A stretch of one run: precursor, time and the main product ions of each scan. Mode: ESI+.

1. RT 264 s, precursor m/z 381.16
mz = [347.150, 363.144, 317.138, 271.132, 301.143, 347.112, 229.122, 345.134, 364.138, 299.127, 365.119, 365.163, 319.155, 257.117];
ab = [100, 90, 74, 73, 71, 68, 67, 67, 66, 66, 59, 58, 56, 55];

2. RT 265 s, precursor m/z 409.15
mz = [375.145, 347.150, 393.156, 391.133, 345.134, 329.137, 283.133, 373.125, 392.180, 327.122, 392.137, 255.138, 363.146, 357.133];
ab = [100, 92, 89, 83, 81, 78, 75, 65, 64, 64, 62, 59, 54, 54];

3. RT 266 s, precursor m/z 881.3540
mz = [352.081, 192.032, 509.118, 608.187, 394.091, 237.054, 679.225, 158.045, 126.022, 580.191, 491.106, 353.086, 324.086, 609.190];
ab = [100, 100, 68, 40, 33, 26, 24, 22, 20, 17, 14, 12, 11, 9];

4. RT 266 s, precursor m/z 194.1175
mz = [194.117, 135.044, 136.047, 149.096, 107.049, 135.080, 177.091, 149.060, 121.101, 107.085, 109.065, 105.070, 121.065, 177.054];
ab = [100, 55, 5, 5, 5, 3, 3, 3, 2, 2, 2, 2, 2, 2];

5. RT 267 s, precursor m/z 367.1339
mz = [367.137, 333.133, 303.122, 351.145, 349.127, 350.164, 287.127, 305.138, 285.112, 331.117, 229.122, 350.122, 321.133, 259.133];
ab = [100, 60, 50, 50, 45, 42, 40, 38, 37, 35, 35, 33, 32, 31];

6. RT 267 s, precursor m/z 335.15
mz = [335.149, 318.136, 317.140, 86.097, 271.133, 289.144, 229.122, 243.137, 318.172, 129.102, 157.101, 171.117, 272.132, 211.111];
ab = [100, 38, 37, 27, 24, 24, 22, 19, 19, 18, 18, 17, 17, 16];

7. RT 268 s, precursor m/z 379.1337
mz = [379.137, 86.097, 361.126, 187.144, 89.060, 362.164, 315.123, 361.169, 363.144, 333.134, 215.140, 267.133, 269.116, 362.118];
ab = [100, 52, 39, 37, 37, 31, 26, 25, 25, 25, 24, 23, 21, 21];

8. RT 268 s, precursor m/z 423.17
mz = [405.157, 389.167, 359.150, 343.155, 341.138, 371.151, 406.148, 389.114, 361.163, 313.143, 388.144, 86.097, 387.144, 253.122];
ab = [100, 86, 82, 81, 77, 75, 72, 68, 60, 60, 58, 58, 56, 56];

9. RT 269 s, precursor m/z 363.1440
mz = [363.143, 345.134, 346.129, 299.128, 346.167, 318.136, 317.139, 145.101, 129.102, 229.122, 86.096, 345.171, 109.065, 300.126];
ab = [100, 21, 20, 20, 15, 13, 13, 12, 11, 11, 11, 11, 10, 10];

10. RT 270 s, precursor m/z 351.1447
mz = [351.144, 333.134, 334.130, 287.128, 129.102, 86.097, 136.076, 199.112, 315.122, 259.133, 334.168, 84.081, 306.135, 335.150];
ab = [100, 44, 36, 33, 32, 31, 23, 23, 23, 22, 21, 20, 20, 19];

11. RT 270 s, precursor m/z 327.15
mz = [293.138, 275.128, 311.148, 247.132, 291.123, 282.170, 293.102, 309.132, 263.128, 310.135, 189.091, 107.086, 245.117, 161.097];
ab = [100, 70, 70, 66, 63, 62, 59, 58, 55, 50, 47, 46, 46, 46];

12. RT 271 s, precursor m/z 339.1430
mz = [339.142, 322.129, 321.134, 305.138, 275.128, 259.132, 257.117, 229.121, 231.137, 304.121, 277.143, 323.146, 276.126, 215.107];
ab = [100, 47, 45, 43, 41, 37, 35, 31, 31, 30, 30, 30, 29, 28];

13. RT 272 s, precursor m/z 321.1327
mz = [321.133, 304.119, 304.152, 303.126, 229.121, 275.130, 187.111, 303.160, 257.116, 215.108, 159.117, 259.131, 173.096, 145.101];
ab = [100, 29, 28, 24, 23, 21, 21, 21, 20, 19, 18, 17, 17, 16];

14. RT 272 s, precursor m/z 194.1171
mz = [194.117, 135.044, 136.048, 149.096, 177.090, 107.049, 135.080, 121.101, 149.060, 107.085, 93.070, 109.065, 95.049, 131.085];
ab = [100, 56, 6, 6, 4, 4, 3, 3, 2, 2, 2, 2, 2, 2];

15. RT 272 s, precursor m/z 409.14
mz = [409.144, 329.139, 393.155, 375.145, 347.150, 391.135, 392.139, 345.135, 86.097, 301.143, 327.122, 357.134, 373.126, 229.123];
ab = [100, 39, 38, 38, 37, 35, 32, 29, 25, 25, 25, 25, 23, 23];

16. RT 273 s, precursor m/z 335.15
mz = [335.149, 318.135, 317.139, 89.060, 271.133, 289.144, 86.097, 229.122, 299.128, 145.101, 133.086, 157.101, 159.117, 318.172];
ab = [100, 30, 26, 25, 24, 22, 20, 16, 14, 13, 13, 13, 12, 12];

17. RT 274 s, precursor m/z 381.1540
mz = [381.152, 347.149, 365.161, 301.143, 345.134, 363.145, 317.139, 86.096, 364.138, 319.153, 329.138, 299.128, 243.137, 229.122];
ab = [100, 69, 68, 65, 59, 58, 55, 54, 45, 44, 38, 38, 35, 35];

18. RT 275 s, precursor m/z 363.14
mz = [363.142, 345.135, 346.128, 299.127, 317.139, 346.169, 271.133, 281.117, 327.123, 229.122, 183.117, 145.101, 318.137, 345.173];
ab = [100, 23, 22, 20, 20, 15, 14, 14, 13, 12, 12, 11, 11, 11];

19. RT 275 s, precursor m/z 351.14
mz = [351.143, 333.134, 334.132, 259.133, 335.150, 334.163, 86.097, 287.127, 315.121, 241.122, 305.139, 173.096, 157.101, 199.113];
ab = [100, 37, 30, 30, 29, 27, 25, 25, 20, 19, 18, 17, 17, 17];

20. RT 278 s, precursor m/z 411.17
mz = [377.161, 377.122, 331.154, 359.150, 331.117, 395.178, 394.152, 287.127, 349.130, 285.148, 395.133, 393.156, 329.139, 376.143];
ab = [100, 90, 82, 82, 61, 60, 57, 57, 52, 49, 49, 47, 47, 46];

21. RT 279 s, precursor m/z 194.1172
mz = [194.118, 135.044, 136.048, 149.096, 135.080, 177.090, 135.117, 107.049, 107.086, 121.101, 93.070, 176.071, 149.060, 176.107];
ab = [100, 55, 6, 5, 5, 4, 4, 4, 3, 3, 3, 2, 2, 2];

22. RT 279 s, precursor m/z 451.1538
mz = [451.148, 417.154, 447.348, 120.081, 387.143, 399.142, 434.146, 86.097, 325.144, 433.147, 295.132, 389.159, 415.139, 135.080];
ab = [100, 43, 37, 35, 31, 31, 30, 28, 27, 25, 24, 23, 23, 23];

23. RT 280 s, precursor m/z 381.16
mz = [347.150, 363.142, 301.143, 317.138, 365.162, 345.134, 229.123, 271.132, 335.149, 319.155, 364.138, 365.119, 329.137, 318.137];
ab = [100, 91, 83, 79, 65, 62, 57, 55, 55, 52, 51, 50, 50, 50];

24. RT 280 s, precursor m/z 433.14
mz = [433.140, 416.177, 120.081, 86.097, 398.159, 415.137, 229.155, 95.049, 363.143, 123.080, 107.085, 187.113, 415.182, 147.081];
ab = [100, 15, 15, 14, 13, 12, 12, 11, 11, 10, 10, 10, 10, 9];

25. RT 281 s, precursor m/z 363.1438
mz = [363.142, 345.134, 299.127, 346.130, 317.138, 345.171, 346.169, 211.113, 299.164, 229.123, 271.133, 327.160, 257.117, 327.122];
ab = [100, 32, 28, 23, 20, 19, 17, 17, 16, 14, 14, 13, 13, 13];

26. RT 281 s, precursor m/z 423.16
mz = [423.160, 89.060, 343.154, 406.147, 359.149, 389.165, 341.139, 389.116, 405.156, 133.086, 371.150, 361.166, 407.181, 387.143];
ab = [100, 69, 46, 44, 40, 37, 36, 36, 36, 35, 34, 30, 28, 28];

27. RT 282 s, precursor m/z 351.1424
mz = [351.143, 333.134, 334.130, 287.128, 335.150, 227.107, 86.097, 241.123, 120.081, 199.112, 306.136, 317.138, 217.122, 305.139];
ab = [100, 45, 33, 32, 25, 24, 24, 24, 23, 23, 23, 23, 23, 22];

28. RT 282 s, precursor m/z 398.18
mz = [363.144, 381.155, 317.138, 345.133, 299.127, 335.149, 271.132, 289.143, 257.118, 229.122, 335.112, 273.149, 321.134, 203.106];
ab = [100, 79, 79, 58, 48, 48, 38, 35, 33, 29, 26, 25, 25, 24];

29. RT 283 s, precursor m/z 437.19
mz = [437.186, 420.172, 403.134, 419.180, 421.148, 375.144, 357.133, 119.086, 86.096, 89.060, 311.127, 391.138, 133.102, 419.131];
ab = [100, 59, 48, 39, 37, 36, 36, 35, 33, 33, 31, 31, 31, 30];

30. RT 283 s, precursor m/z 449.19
mz = [449.190, 169.073, 151.063, 86.097, 431.173, 432.167, 367.153, 385.166, 136.076, 447.347, 431.128, 83.049, 120.081, 105.070];
ab = [100, 31, 28, 26, 25, 25, 23, 20, 20, 19, 19, 18, 18, 17];

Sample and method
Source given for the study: environmental samples
Acquired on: Q Exactive
Preparation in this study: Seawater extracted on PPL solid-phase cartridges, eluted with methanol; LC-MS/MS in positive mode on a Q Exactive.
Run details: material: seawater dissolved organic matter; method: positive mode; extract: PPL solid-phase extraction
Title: Marine DOM Hawaii K-Bay Survey
Tags: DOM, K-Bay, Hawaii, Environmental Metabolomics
